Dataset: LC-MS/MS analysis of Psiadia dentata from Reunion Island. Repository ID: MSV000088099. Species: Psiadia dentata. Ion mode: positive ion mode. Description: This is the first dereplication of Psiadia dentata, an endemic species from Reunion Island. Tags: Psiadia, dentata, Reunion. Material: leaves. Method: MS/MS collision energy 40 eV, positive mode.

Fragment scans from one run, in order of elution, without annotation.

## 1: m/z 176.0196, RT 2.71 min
152.022 , 6 | 146.974 , 9 | 146.932 , 28 | 144.933 , 6 | 141.971 , 8 | 138.992 , 25 | 131.975 , 6 | 128.963 , 8 | 128.923 , 8 | 126.969 , 20 | 125.983 , 11 | 125.962 , 11 | 125.004 , 7 | 120.980 , 8 | 119.895 , 8 | 117.069 , 6 | 115.054 , 64 | 110.997 , 10 | 110.911 , 10 | 108.958 , 30 | 103.055 , 7 | 97.008 , 71 | 95.048 , 6 | 95.018 , 6 | 92.986 , 6 | 92.901 , 31 | 92.057 , 6 | 91.055 , 99 | 84.959 , 16 | 76.928 , 11 | 74.931 , 17 | 71.952 , 6 | 65.039 , 12 | 60.045 , 7 | 56.965 , 100 | 55.935 , 18

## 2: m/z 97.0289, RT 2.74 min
95.019 , 52 | 94.035 , 4 | 93.953 , 3 | 92.984 , 6 | 91.054 , 4 | 90.947 , 19 | 89.965 , 8 | 85.075 , 4 | 79.005 , 12 | 78.010 , 8 | 77.009 , 4 | 72.937 , 9 | 71.953 , 6 | 64.956 , 4 | 62.990 , 36 | 60.995 , 5 | 58.952 , 6 | 57.935 , 12 | 56.965 , 76 | 55.935 , 100 | 51.024 , 4 | 45.986 , 5 | 45.035 , 5 | 44.980 , 5

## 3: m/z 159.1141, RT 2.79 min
146.973 , 2 | 131.974 , 1 | 130.959 , 1 | 128.963 , 2 | 126.969 , 11 | 125.961 , 10 | 125.002 , 2 | 120.024 , 2 | 115.054 , 1 | 115.020 , 1 | 111.024 , 1 | 108.958 , 26 | 106.964 , 2 | 99.012 , 1 | 97.008 , 100 | 92.941 , 1 | 91.054 , 2 | 90.948 , 6 | 88.076 , 2 | 78.997 , 3 | 76.928 , 2 | 74.931 , 6 | 72.986 , 1 | 72.937 , 5 | 71.930 , 2 | 70.065 , 6 | 63.002 , 1 | 58.065 , 2 | 56.965 , 7 | 56.050 , 2 | 55.935 , 13 | 45.034 , 3 | 44.992 , 1

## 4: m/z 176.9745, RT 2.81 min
174.984 , 18 | 159.980 , 4 | 156.973 , 4 | 152.021 , 9 | 149.985 , 5 | 146.972 , 5 | 146.933 , 21 | 144.936 , 4 | 138.992 , 12 | 128.963 , 7 | 126.969 , 5 | 125.983 , 5 | 120.980 , 4 | 120.025 , 4 | 117.069 , 6 | 116.062 , 10 | 115.054 , 64 | 110.997 , 9 | 109.977 , 7 | 108.957 , 19 | 105.070 , 5 | 97.007 , 50 | 92.986 , 9 | 92.900 , 20 | 92.057 , 7 | 91.054 , 100 | 84.960 , 9 | 79.054 , 7 | 78.997 , 4 | 74.931 , 13 | 65.039 , 11 | 62.929 , 4 | 56.965 , 65 | 55.935 , 9 | 55.054 , 8 | 53.039 , 6

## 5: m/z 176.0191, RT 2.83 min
173.003 , 7 | 152.024 , 7 | 150.975 , 8 | 146.933 , 30 | 144.937 , 11 | 141.971 , 6 | 138.992 , 22 | 131.975 , 6 | 128.964 , 9 | 128.921 , 5 | 126.968 , 15 | 125.983 , 7 | 125.962 , 13 | 125.003 , 8 | 117.070 , 8 | 115.055 , 41 | 110.996 , 10 | 109.978 , 10 | 108.958 , 17 | 105.070 , 6 | 103.054 , 10 | 97.008 , 73 | 92.900 , 32 | 91.054 , 100 | 84.959 , 14 | 79.055 , 8 | 74.975 , 5 | 74.931 , 18 | 72.938 , 7 | 71.952 , 6 | 65.039 , 8 | 60.044 , 7 | 58.065 , 8 | 56.965 , 76 | 55.934 , 13 | 55.017 , 7

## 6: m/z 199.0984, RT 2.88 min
194.992 , 14 | 176.980 , 12 | 174.984 , 36 | 156.975 , 8 | 153.956 , 8 | 146.961 , 19 | 138.991 , 8 | 131.974 , 14 | 128.950 , 5 | 126.969 , 54 | 125.961 , 50 | 125.003 , 11 | 123.946 , 14 | 108.958 , 100 | 107.950 , 6 | 106.993 , 5 | 106.963 , 6 | 105.070 , 11 | 105.045 , 7 | 97.008 , 62 | 95.050 , 5 | 91.054 , 59 | 90.947 , 16 | 89.940 , 6 | 84.959 , 7 | 81.069 , 16 | 79.054 , 25 | 74.930 , 7 | 72.938 , 25 | 71.929 , 9 | 67.055 , 12 | 65.039 , 11 | 56.965 , 30 | 55.935 , 91 | 55.055 , 7 | 53.039 , 16

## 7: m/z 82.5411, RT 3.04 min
80.035 , 4 | 78.010 , 4 | 77.008 , 11 | 74.977 , 11 | 71.952 , 27 | 65.925 , 3 | 64.985 , 4 | 59.929 , 4 | 58.999 , 5 | 56.965 , 100 | 55.935 , 57 | 51.024 , 5 | 49.988 , 4 | 47.983 , 10 | 47.967 , 3 | 46.975 , 5

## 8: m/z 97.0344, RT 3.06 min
95.019 , 24 | 90.948 , 32 | 88.002 , 6 | 86.992 , 18 | 81.937 , 11 | 78.009 , 9 | 77.987 , 14 | 74.976 , 9 | 72.937 , 22 | 67.923 , 18 | 65.927 , 5 | 62.991 , 22 | 60.997 , 6 | 59.001 , 7 | 57.935 , 28 | 56.965 , 77 | 55.934 , 100 | 55.019 , 9 | 53.940 , 13 | 53.003 , 10 | 52.026 , 7 | 51.023 , 23 | 44.981 , 5

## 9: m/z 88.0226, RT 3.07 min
86.057 , 1 | 81.937 , 6 | 73.938 , 1 | 72.936 , 6 | 71.951 , 1 | 62.989 , 1 | 60.957 , 2 | 58.066 , 1 | 57.936 , 5 | 56.965 , 18 | 56.935 , 2 | 56.050 , 1 | 55.935 , 100 | 55.018 , 1 | 53.939 , 7

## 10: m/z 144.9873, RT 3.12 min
138.991 , 16 | 136.952 , 2 | 126.969 , 6 | 125.984 , 11 | 123.964 , 4 | 122.020 , 2 | 121.966 , 9 | 120.982 , 5 | 120.025 , 3 | 117.014 , 3 | 110.996 , 5 | 108.958 , 6 | 107.973 , 6 | 100.948 , 20 | 99.092 , 37 | 99.004 , 16 | 98.950 , 31 | 97.007 , 66 | 92.986 , 3 | 91.054 , 3 | 90.948 , 3 | 88.075 , 5 | 84.959 , 9 | 84.068 , 4 | 83.059 , 2 | 74.976 , 2 | 71.952 , 12 | 70.065 , 24 | 64.927 , 39 | 62.929 , 100 | 58.066 , 14 | 56.965 , 45 | 56.050 , 43 | 55.935 , 3 | 55.055 , 2 | 45.034 , 3

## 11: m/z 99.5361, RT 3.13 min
97.008 , 40 | 95.999 , 6 | 95.020 , 6 | 95.007 , 3 | 92.987 , 11 | 90.947 , 12 | 86.994 , 17 | 81.940 , 2 | 79.054 , 3 | 77.988 , 8 | 74.980 , 3 | 72.936 , 4 | 71.953 , 3 | 67.055 , 3 | 63.998 , 3 | 62.990 , 44 | 61.928 , 3 | 60.928 , 3 | 58.961 , 3 | 58.066 , 3 | 57.935 , 11 | 56.965 , 100 | 55.935 , 42

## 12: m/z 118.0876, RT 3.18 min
115.006 , 11 | 113.979 , 5 | 112.987 , 4 | 110.996 , 11 | 110.958 , 11 | 108.958 , 12 | 107.973 , 4 | 99.005 , 5 | 97.008 , 89 | 96.995 , 13 | 95.998 , 13 | 95.010 , 5 | 93.037 , 4 | 92.986 , 12 | 91.053 , 8 | 89.964 , 4 | 86.993 , 7 | 85.944 , 5 | 78.997 , 4 | 77.989 , 5 | 76.928 , 21 | 74.931 , 23 | 71.954 , 7 | 67.935 , 10 | 65.039 , 8 | 63.998 , 4 | 62.990 , 29 | 60.046 , 5 | 59.930 , 10 | 58.065 , 100 | 57.934 , 11 | 57.057 , 8 | 56.965 , 65 | 56.049 , 5 | 55.935 , 14 | 53.939 , 7

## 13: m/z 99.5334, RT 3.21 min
97.008 , 25 | 95.020 , 3 | 92.986 , 9 | 90.949 , 9 | 87.991 , 2 | 86.993 , 17 | 81.935 , 3 | 79.038 , 4 | 77.989 , 5 | 77.008 , 3 | 74.976 , 7 | 72.937 , 4 | 72.045 , 3 | 71.951 , 4 | 70.939 , 2 | 63.998 , 3 | 62.990 , 24 | 60.956 , 2 | 59.931 , 9 | 58.952 , 3 | 57.934 , 14 | 57.071 , 3 | 56.965 , 100 | 56.049 , 2 | 55.935 , 51 | 53.939 , 3 | 44.980 , 5

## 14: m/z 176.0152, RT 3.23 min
150.975 , 8 | 148.931 , 6 | 146.975 , 8 | 146.933 , 34 | 144.934 , 9 | 138.991 , 23 | 138.035 , 5 | 128.962 , 10 | 128.921 , 11 | 126.969 , 19 | 125.960 , 7 | 120.981 , 6 | 118.063 , 5 | 117.069 , 7 | 115.054 , 55 | 110.997 , 14 | 109.978 , 7 | 108.958 , 29 | 103.054 , 11 | 97.008 , 62 | 94.899 , 5 | 92.986 , 6 | 92.900 , 26 | 91.054 , 100 | 90.948 , 8 | 84.960 , 11 | 79.054 , 6 | 77.038 , 8 | 76.929 , 6 | 74.931 , 25 | 71.952 , 8 | 65.040 , 8 | 56.965 , 77 | 55.935 , 10 | 55.018 , 6 | 53.039 , 8

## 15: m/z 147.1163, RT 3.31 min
144.935 , 3 | 142.985 , 2 | 138.991 , 4 | 131.953 , 2 | 126.968 , 4 | 125.984 , 4 | 123.964 , 3 | 121.966 , 7 | 120.024 , 3 | 117.056 , 2 | 117.015 , 3 | 116.967 , 4 | 114.972 , 2 | 108.958 , 4 | 100.948 , 17 | 99.092 , 34 | 99.003 , 18 | 98.950 , 34 | 97.008 , 69 | 92.985 , 2 | 91.055 , 4 | 88.076 , 7 | 84.068 , 6 | 78.996 , 3 | 74.975 , 2 | 71.952 , 2 | 70.065 , 27 | 65.040 , 2 | 64.927 , 42 | 62.929 , 100 | 60.987 , 3 | 58.065 , 10 | 56.965 , 29 | 56.050 , 27 | 55.935 , 4 | 45.034 , 2

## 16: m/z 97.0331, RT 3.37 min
95.018 , 56 | 90.948 , 35 | 88.990 , 8 | 88.951 , 8 | 86.993 , 27 | 79.007 , 11 | 78.009 , 8 | 77.989 , 33 | 74.974 , 10 | 67.923 , 11 | 65.926 , 8 | 65.038 , 7 | 63.942 , 7 | 62.990 , 41 | 62.016 , 7 | 59.966 , 7 | 58.997 , 10 | 58.954 , 14 | 57.934 , 20 | 56.965 , 100 | 55.935 , 84 | 54.938 , 7 | 53.939 , 11 | 53.039 , 13 | 51.023 , 11 | 44.981 , 8

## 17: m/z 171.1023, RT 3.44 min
159.981 , 3 | 150.975 , 5 | 144.935 , 27 | 142.985 , 6 | 141.971 , 2 | 138.991 , 19 | 136.047 , 2 | 126.999 , 3 | 126.969 , 4 | 126.925 , 6 | 125.983 , 3 | 125.961 , 11 | 125.002 , 5 | 120.981 , 5 | 120.024 , 4 | 117.014 , 4 | 115.054 , 11 | 110.997 , 5 | 108.958 , 8 | 108.914 , 4 | 102.971 , 2 | 99.002 , 7 | 97.007 , 100 | 92.985 , 6 | 91.054 , 10 | 90.903 , 19 | 84.960 , 11 | 79.054 , 5 | 78.997 , 3 | 74.975 , 2 | 71.952 , 6 | 70.065 , 3 | 60.957 , 3 | 56.965 , 35 | 55.935 , 6 | 55.054 , 3

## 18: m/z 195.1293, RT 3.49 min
192.997 , 12 | 174.985 , 70 | 156.974 , 12 | 150.976 , 18 | 150.031 , 22 | 138.991 , 25 | 137.975 , 12 | 136.967 , 17 | 135.043 , 39 | 123.965 , 11 | 122.036 , 22 | 118.942 , 15 | 117.070 , 13 | 115.054 , 30 | 108.958 , 21 | 107.049 , 100 | 106.964 , 14 | 105.070 , 29 | 103.054 , 11 | 97.007 , 22 | 95.049 , 20 | 94.042 , 29 | 91.054 , 92 | 81.034 , 13 | 79.054 , 26 | 77.039 , 12 | 74.932 , 29 | 67.054 , 17 | 64.927 , 13 | 61.010 , 12 | 58.961 , 24 | 58.065 , 19 | 56.965 , 75 | 55.056 , 12 | 53.039 , 24 | 45.034 , 21

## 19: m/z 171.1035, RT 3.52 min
150.977 , 5 | 144.935 , 23 | 142.987 , 3 | 141.969 , 4 | 138.991 , 19 | 136.953 , 2 | 126.969 , 5 | 126.924 , 6 | 125.983 , 4 | 125.961 , 11 | 125.004 , 4 | 122.019 , 6 | 120.980 , 3 | 120.024 , 6 | 117.014 , 2 | 115.054 , 12 | 110.997 , 5 | 108.958 , 9 | 108.914 , 3 | 107.973 , 3 | 104.908 , 2 | 99.003 , 8 | 97.008 , 100 | 92.985 , 4 | 91.054 , 8 | 90.903 , 20 | 84.960 , 8 | 79.054 , 3 | 78.998 , 7 | 71.952 , 5 | 71.929 , 3 | 70.065 , 3 | 56.965 , 38 | 55.934 , 3 | 55.054 , 3 | 51.941 , 3

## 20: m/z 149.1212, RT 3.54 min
144.937 , 4 | 138.992 , 8 | 125.983 , 6 | 124.014 , 5 | 123.965 , 11 | 123.014 , 45 | 120.025 , 5 | 118.035 , 9 | 117.013 , 5 | 116.967 , 6 | 115.053 , 5 | 110.997 , 5 | 108.958 , 8 | 105.003 , 5 | 100.948 , 40 | 99.092 , 59 | 99.003 , 13 | 98.951 , 6 | 97.008 , 100 | 92.987 , 5 | 91.054 , 15 | 88.076 , 10 | 84.067 , 12 | 70.065 , 34 | 64.927 , 90 | 63.928 , 6 | 62.929 , 14 | 60.987 , 5 | 59.049 , 17 | 58.961 , 4 | 58.065 , 8 | 56.965 , 48 | 56.050 , 62 | 55.934 , 5 | 55.018 , 6 | 45.034 , 24

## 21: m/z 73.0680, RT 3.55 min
60.997 , 75 | 60.933 , 49 | 60.000 , 58 | 58.998 , 100

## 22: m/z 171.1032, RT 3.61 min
159.980 , 4 | 153.006 , 4 | 150.975 , 7 | 144.935 , 31 | 142.985 , 4 | 141.969 , 6 | 138.992 , 19 | 136.954 , 4 | 136.046 , 3 | 126.969 , 7 | 126.924 , 7 | 125.984 , 8 | 125.962 , 8 | 125.002 , 5 | 122.019 , 4 | 120.981 , 5 | 120.025 , 4 | 115.054 , 14 | 110.996 , 4 | 108.959 , 8 | 108.915 , 4 | 107.973 , 4 | 102.970 , 3 | 99.003 , 15 | 97.008 , 100 | 95.020 , 3 | 92.986 , 4 | 91.054 , 7 | 90.903 , 29 | 84.959 , 10 | 79.054 , 4 | 78.997 , 5 | 74.975 , 3 | 71.952 , 7 | 60.958 , 5 | 56.965 , 50

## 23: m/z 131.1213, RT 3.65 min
125.983 , 2 | 125.961 , 3 | 123.946 , 2 | 122.984 , 1 | 120.025 , 2 | 119.895 , 1 | 117.014 , 2 | 108.958 , 3 | 99.003 , 7 | 98.950 , 3 | 97.007 , 100 | 92.987 , 1 | 91.054 , 1 | 90.904 , 3 | 85.076 , 4 | 83.060 , 1 | 78.997 , 4 | 74.976 , 1 | 71.951 , 1 | 71.930 , 1 | 70.066 , 6 | 64.927 , 2 | 62.990 , 1 | 62.929 , 10 | 60.987 , 1 | 58.065 , 2 | 56.965 , 11 | 56.050 , 4 | 55.935 , 9 | 45.034 , 6

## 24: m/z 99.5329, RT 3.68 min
97.008 , 33 | 92.986 , 19 | 92.003 , 3 | 90.947 , 7 | 90.000 , 3 | 88.023 , 6 | 87.991 , 3 | 86.994 , 6 | 74.975 , 6 | 72.938 , 8 | 71.953 , 7 | 64.000 , 5 | 62.990 , 31 | 62.927 , 3 | 59.932 , 4 | 58.029 , 4 | 57.935 , 17 | 56.965 , 100 | 56.049 , 5 | 55.935 , 45 | 55.018 , 5 | 54.034 , 4 | 53.039 , 3 | 51.023 , 3 | 44.979 , 6

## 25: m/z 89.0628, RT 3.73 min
87.004 , 2 | 86.019 , 1 | 81.937 , 4 | 76.972 , 1 | 74.975 , 1 | 72.937 , 8 | 62.989 , 2 | 61.029 , 10 | 60.957 , 1 | 59.932 , 2 | 57.934 , 9 | 56.965 , 34 | 55.935 , 100 | 54.937 , 1 | 53.939 , 4 | 53.013 , 2

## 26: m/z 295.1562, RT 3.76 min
272.921 , 17 | 264.919 , 13 | 260.970 , 16 | 242.960 , 16 | 218.957 , 16 | 216.961 , 14 | 194.947 , 68 | 191.019 , 13 | 167.028 , 18 | 162.043 , 17 | 158.928 , 24 | 153.008 , 17 | 152.020 , 12 | 149.013 , 26 | 143.084 , 17 | 138.992 , 100 | 136.953 , 17 | 134.011 , 24 | 133.973 , 13 | 126.969 , 12 | 125.984 , 15 | 125.002 , 20 | 120.980 , 24 | 118.943 , 20 | 107.086 , 12 | 95.087 , 13 | 93.070 , 21 | 91.056 , 21 | 88.022 , 21 | 84.960 , 93 | 83.084 , 16 | 81.069 , 17 | 58.960 , 16 | 57.070 , 25 | 56.965 , 21 | 55.935 , 19

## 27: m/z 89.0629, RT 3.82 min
85.942 , 1 | 81.936 , 2 | 75.943 , 3 | 74.976 , 2 | 72.937 , 4 | 69.940 , 1 | 62.988 , 3 | 61.029 , 13 | 59.930 , 2 | 58.066 , 1 | 57.935 , 6 | 56.965 , 28 | 56.934 , 2 | 55.935 , 100 | 53.997 , 3 | 53.939 , 5 | 53.014 , 6 | 49.946 , 1 | 47.966 , 2

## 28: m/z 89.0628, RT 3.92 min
86.994 , 2 | 81.938 , 2 | 77.009 , 2 | 74.977 , 2 | 72.938 , 3 | 71.929 , 2 | 63.993 , 1 | 62.990 , 3 | 61.029 , 7 | 60.958 , 3 | 58.962 , 1 | 57.935 , 4 | 56.965 , 38 | 56.936 , 1 | 55.935 , 100 | 55.020 , 1 | 54.938 , 2 | 54.009 , 2 | 53.997 , 3 | 53.939 , 7 | 53.013 , 4 | 53.003 , 2

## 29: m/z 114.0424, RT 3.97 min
110.997 , 6 | 109.961 , 3 | 108.958 , 100 | 107.975 , 7 | 106.963 , 8 | 104.911 , 2 | 100.947 , 3 | 97.984 , 9 | 97.007 , 22 | 95.950 , 4 | 92.986 , 2 | 90.947 , 21 | 88.977 , 3 | 87.091 , 3 | 74.975 , 7 | 74.931 , 10 | 72.937 , 20 | 67.935 , 3 | 67.925 , 3 | 66.939 , 5 | 64.957 , 3 | 64.927 , 6 | 63.942 , 6 | 63.929 , 7 | 62.991 , 10 | 62.929 , 10 | 61.928 , 3 | 59.930 , 13 | 58.065 , 2 | 57.936 , 10 | 56.965 , 58 | 56.050 , 4 | 55.935 , 68 | 45.033 , 3 | 44.979 , 3

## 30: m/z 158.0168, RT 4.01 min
146.974 , 3 | 131.974 , 2 | 130.960 , 1 | 128.962 , 2 | 126.968 , 11 | 125.961 , 9 | 125.003 , 2 | 123.945 , 2 | 120.023 , 2 | 115.054 , 2 | 115.018 , 1 | 111.023 , 1 | 108.958 , 25 | 106.963 , 1 | 99.012 , 1 | 97.007 , 100 | 91.054 , 1 | 90.947 , 4 | 88.075 , 2 | 79.021 , 1 | 78.997 , 4 | 76.928 , 4 | 74.931 , 8 | 72.987 , 1 | 72.938 , 3 | 71.930 , 2 | 70.065 , 6 | 58.066 , 1 | 56.965 , 9 | 56.049 , 2 | 55.934 , 11 | 45.034 , 2 | 44.992 , 1

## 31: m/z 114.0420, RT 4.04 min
110.958 , 3 | 109.958 , 4 | 108.958 , 100 | 107.974 , 4 | 106.962 , 12 | 104.907 , 3 | 100.943 , 4 | 98.950 , 4 | 97.984 , 2 | 97.007 , 17 | 95.951 , 4 | 92.987 , 3 | 90.947 , 19 | 88.978 , 3 | 74.976 , 2 | 74.931 , 17 | 72.937 , 21 | 71.952 , 2 | 70.067 , 2 | 67.924 , 2 | 64.928 , 6 | 63.942 , 3 | 63.930 , 4 | 62.990 , 5 | 62.929 , 5 | 61.929 , 5 | 60.958 , 3 | 59.931 , 11 | 58.961 , 3 | 58.065 , 2 | 57.936 , 7 | 56.965 , 37 | 56.934 , 3 | 56.050 , 4 | 55.935 , 64 | 53.939 , 4

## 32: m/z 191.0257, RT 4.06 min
178.027 , 3 | 159.981 , 5 | 152.024 , 3 | 150.030 , 5 | 144.934 , 3 | 138.991 , 13 | 133.962 , 3 | 131.961 , 6 | 126.970 , 5 | 123.964 , 28 | 122.036 , 6 | 121.967 , 75 | 118.953 , 4 | 116.966 , 13 | 115.056 , 4 | 110.996 , 5 | 108.958 , 7 | 107.048 , 7 | 105.953 , 4 | 105.072 , 3 | 105.044 , 4 | 103.055 , 3 | 100.948 , 25 | 98.950 , 34 | 97.007 , 7 | 94.042 , 4 | 91.055 , 10 | 90.904 , 4 | 84.961 , 6 | 74.931 , 7 | 64.927 , 36 | 62.929 , 100 | 59.049 , 5 | 58.961 , 6 | 56.965 , 31 | 53.040 , 8

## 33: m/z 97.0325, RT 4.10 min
95.017 , 34 | 94.036 , 9 | 92.986 , 12 | 92.931 , 6 | 91.023 , 7 | 90.947 , 57 | 88.953 , 13 | 86.994 , 14 | 79.055 , 9 | 79.004 , 8 | 78.034 , 8 | 78.009 , 18 | 77.987 , 6 | 77.009 , 6 | 74.976 , 7 | 72.938 , 11 | 70.049 , 9 | 67.924 , 8 | 67.040 , 9 | 65.926 , 14 | 65.037 , 6 | 62.990 , 68 | 60.996 , 8 | 57.935 , 14 | 56.965 , 98 | 55.935 , 100 | 53.939 , 11 | 52.031 , 7

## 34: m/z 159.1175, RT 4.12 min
146.974 , 1 | 131.974 , 1 | 128.963 , 2 | 126.969 , 14 | 125.961 , 7 | 125.002 , 2 | 120.025 , 2 | 115.054 , 1 | 115.019 , 1 | 111.023 , 1 | 108.958 , 23 | 97.008 , 100 | 91.054 , 2 | 90.948 , 5 | 88.076 , 1 | 84.080 , 1 | 78.997 , 5 | 76.928 , 4 | 74.931 , 6 | 72.937 , 5 | 71.929 , 1 | 70.066 , 4 | 60.986 , 2 | 56.965 , 9 | 56.942 , 1 | 56.050 , 1 | 55.935 , 10 | 53.039 , 1 | 45.034 , 2

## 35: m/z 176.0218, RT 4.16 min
153.007 , 8 | 152.022 , 8 | 150.973 , 8 | 146.972 , 7 | 146.933 , 30 | 138.992 , 27 | 134.012 , 6 | 131.974 , 8 | 128.962 , 8 | 128.922 , 6 | 126.969 , 15 | 125.984 , 11 | 125.003 , 11 | 120.980 , 10 | 119.894 , 6 | 117.070 , 8 | 115.055 , 47 | 110.995 , 11 | 110.912 , 6 | 108.958 , 22 | 107.973 , 7 | 98.975 , 7 | 97.008 , 66 | 92.901 , 25 | 91.054 , 100 | 84.960 , 12 | 79.055 , 7 | 76.928 , 8 | 74.975 , 6 | 74.931 , 21 | 71.952 , 9 | 65.039 , 9 | 61.029 , 14 | 56.965 , 97 | 55.934 , 10 | 53.039 , 8

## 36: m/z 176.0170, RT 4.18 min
153.008 , 6 | 152.024 , 9 | 146.974 , 8 | 146.932 , 46 | 144.935 , 11 | 138.991 , 17 | 128.961 , 7 | 128.921 , 6 | 126.969 , 12 | 125.986 , 9 | 125.961 , 13 | 117.070 , 9 | 115.054 , 54 | 110.997 , 12 | 110.912 , 6 | 109.976 , 7 | 108.959 , 29 | 104.908 , 7 | 103.056 , 8 | 98.975 , 9 | 97.008 , 78 | 92.986 , 16 | 92.900 , 34 | 91.054 , 100 | 84.959 , 16 | 79.055 , 8 | 76.928 , 11 | 74.931 , 15 | 72.938 , 9 | 71.952 , 16 | 65.038 , 7 | 61.028 , 10 | 56.965 , 95 | 55.934 , 17 | 55.055 , 6 | 53.038 , 8

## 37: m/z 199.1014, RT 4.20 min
194.991 , 19 | 176.982 , 17 | 174.985 , 54 | 156.974 , 8 | 149.985 , 10 | 146.961 , 29 | 138.990 , 9 | 131.976 , 15 | 126.969 , 63 | 125.961 , 56 | 125.002 , 22 | 123.946 , 24 | 123.014 , 10 | 120.954 , 7 | 115.055 , 9 | 108.958 , 97 | 106.993 , 7 | 106.964 , 10 | 105.070 , 16 | 105.046 , 13 | 97.008 , 87 | 95.050 , 9 | 91.054 , 85 | 90.948 , 22 | 81.070 , 26 | 79.054 , 34 | 76.928 , 8 | 74.931 , 10 | 72.937 , 27 | 71.929 , 13 | 67.055 , 21 | 65.039 , 7 | 56.965 , 37 | 55.935 , 100 | 55.055 , 8 | 53.038 , 13

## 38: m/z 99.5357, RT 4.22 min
97.994 , 3 | 97.008 , 43 | 95.999 , 3 | 95.018 , 4 | 92.987 , 8 | 91.995 , 3 | 90.947 , 6 | 88.993 , 3 | 88.024 , 6 | 86.993 , 27 | 81.000 , 3 | 80.946 , 3 | 77.988 , 8 | 77.017 , 3 | 74.975 , 7 | 74.935 , 3 | 72.937 , 12 | 71.951 , 6 | 71.930 , 9 | 62.990 , 44 | 59.930 , 6 | 58.961 , 4 | 58.066 , 3 | 58.029 , 3 | 57.934 , 12 | 56.965 , 100 | 55.935 , 57 | 55.054 , 3

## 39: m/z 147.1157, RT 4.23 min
138.991 , 3 | 134.976 , 2 | 126.969 , 4 | 125.961 , 3 | 123.964 , 4 | 122.019 , 3 | 121.966 , 8 | 120.981 , 2 | 120.024 , 2 | 117.014 , 5 | 116.966 , 4 | 110.996 , 3 | 108.958 , 4 | 100.948 , 20 | 99.092 , 32 | 99.003 , 16 | 98.950 , 31 | 97.008 , 68 | 91.054 , 4 | 90.948 , 2 | 88.076 , 5 | 86.060 , 2 | 84.068 , 5 | 80.939 , 3 | 78.998 , 3 | 71.952 , 4 | 70.065 , 28 | 65.038 , 5 | 64.927 , 45 | 62.929 , 100 | 60.986 , 2 | 58.065 , 10 | 56.965 , 25 | 56.050 , 35 | 55.935 , 2 | 45.034 , 3

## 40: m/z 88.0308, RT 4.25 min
81.935 , 2 | 74.977 , 1 | 72.936 , 3 | 60.956 , 1 | 57.935 , 9 | 56.965 , 19 | 56.935 , 2 | 55.935 , 100 | 54.938 , 1 | 53.939 , 10 | 53.014 , 2 | 52.941 , 1
